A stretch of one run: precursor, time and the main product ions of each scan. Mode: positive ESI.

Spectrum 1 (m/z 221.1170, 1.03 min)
Peak m/z: 57.0697,91.1067,95.0485,103.0555,119.0851,121.0159,132.8521,133.1008,135.0798,137.0595,147.0800,147.1170,149.0227,151.0744,159.1160,161.0584,161.0958,163.0386,163.0746,165.0543,165.0898,175.0747,175.1112,179.1062,193.0998,193.1211,203.1051,221.1148
I: 45,25,31,25,29,28,27,77,30,178,48,30,72,45,27,54,153,65,52,819,24,75,182,971,30,118,193,1000

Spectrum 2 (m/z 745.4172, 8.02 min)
Peak m/z: 745.4173
I: 1000

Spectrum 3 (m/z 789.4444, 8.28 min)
Peak m/z: 540.5665,789.4440
I: 8,1000

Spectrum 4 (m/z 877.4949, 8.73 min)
Peak m/z: 63.1315,877.4955
I: 14,1000

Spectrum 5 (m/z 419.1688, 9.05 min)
Peak m/z: 107.0842,147.0797,157.1000,161.0945,163.0749,165.0899,171.1152,189.0902,201.0905,209.1316,217.0838,219.1002,231.1002,239.1059,267.1353,271.1316,281.1511,313.1418,327.1575,337.1418,341.1385,345.1302,355.1509,355.1895,359.1494,373.1626,401.1568,419.1741
I: 111,117,102,105,97,100,106,111,109,111,97,111,177,108,105,122,142,156,179,95,116,111,221,147,110,126,221,1000

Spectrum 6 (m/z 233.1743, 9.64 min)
Peak m/z: 131.0845,145.0641,145.1008,159.0804,159.1169,163.1102,173.0586,173.0957,173.1324,175.1102,187.0744,187.1111,187.1483,189.0538,189.0899,191.0689,191.1067,200.9459,201.0895,205.0837,205.0992,205.1200,215.0686,215.1054,215.1426,218.0699,218.1089
I: 390,251,734,470,870,324,307,777,676,263,401,1000,443,476,285,258,453,271,250,365,491,512,417,727,434,341,639

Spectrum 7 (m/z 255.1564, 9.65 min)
Peak m/z: 135.0806,143.0847,149.0951,157.0997,171.1157,177.0897,181.0844,181.0997,195.0999,195.1155,199.0737,199.1114,209.0951,209.1327,211.1089,213.0893,213.1080,213.1265,227.0671,227.1020,227.1421,237.0881,237.1252,240.0897,255.1566
I: 10,5,6,6,5,5,17,12,23,12,6,10,10,18,6,12,54,12,6,12,15,6,8,5,1000

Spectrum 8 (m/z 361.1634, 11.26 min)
Peak m/z: 105.0697,121.0636,149.0953,173.0961,183.1161,185.0961,187.1105,199.1116,199.1478,203.1063,213.1266,237.1266,241.1223,241.1577,245.1523,255.1011,255.1373,257.1526,259.0957,269.1534,283.1308,297.1485,297.1834,301.1425,315.1588,343.1534,343.1905,361.1610
I: 79,87,87,105,87,102,95,87,86,90,99,79,93,93,146,89,140,91,79,166,110,131,101,96,185,236,99,1000

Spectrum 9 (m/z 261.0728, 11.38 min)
Peak m/z: 131.0850,135.0800,145.1005,149.0951,157.1006,159.0803,159.1158,173.0954,173.1320,177.0902,187.0748,187.1108,187.1473,201.0899,201.1271,215.1066,215.1428,219.1007,219.1368,233.0951,233.1316,233.1533,243.1003,243.1366,245.0936,246.1021,246.1384,261.0704
I: 9,9,11,8,12,17,13,14,13,10,13,13,14,19,25,19,25,10,12,13,10,10,11,24,9,14,11,1000

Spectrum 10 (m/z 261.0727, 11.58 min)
Peak m/z: 131.0850,145.1008,157.1005,159.0797,159.1160,161.0959,173.0956,173.1316,177.0910,187.1117,187.1478,197.1320,201.0906,201.1276,203.0690,203.1052,205.1216,215.1058,215.1423,219.1360,233.0952,233.1318,233.1532,243.0996,243.1373,246.1027,246.1390,261.0709
I: 8,9,11,16,12,9,20,11,8,22,12,8,21,23,17,9,9,20,23,14,9,11,10,18,25,12,9,1000

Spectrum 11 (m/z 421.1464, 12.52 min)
Peak m/z: 119.0852,123.0800,139.0730,149.0233,150.0913,189.0548,193.0493,201.1280,207.0654,217.0860,255.1199,255.1572,261.1119,305.0635,305.0996,306.0667,306.1028
I: 23,24,38,346,54,41,177,21,120,44,26,91,25,1000,804,123,83

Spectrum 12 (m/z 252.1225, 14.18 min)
Peak m/z: 196.0601,210.0754,224.0914
I: 640,46,1000

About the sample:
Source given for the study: environmental samples
Acquired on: Q Exactive
Preparation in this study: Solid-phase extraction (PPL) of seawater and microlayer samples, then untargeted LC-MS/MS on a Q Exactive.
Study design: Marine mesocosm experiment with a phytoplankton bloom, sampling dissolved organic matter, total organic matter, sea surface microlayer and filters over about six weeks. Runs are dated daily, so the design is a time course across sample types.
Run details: setting: seaspray mesocosm; material: dissolved organic matter; extract: solid-phase extraction (PPL)
Dataset: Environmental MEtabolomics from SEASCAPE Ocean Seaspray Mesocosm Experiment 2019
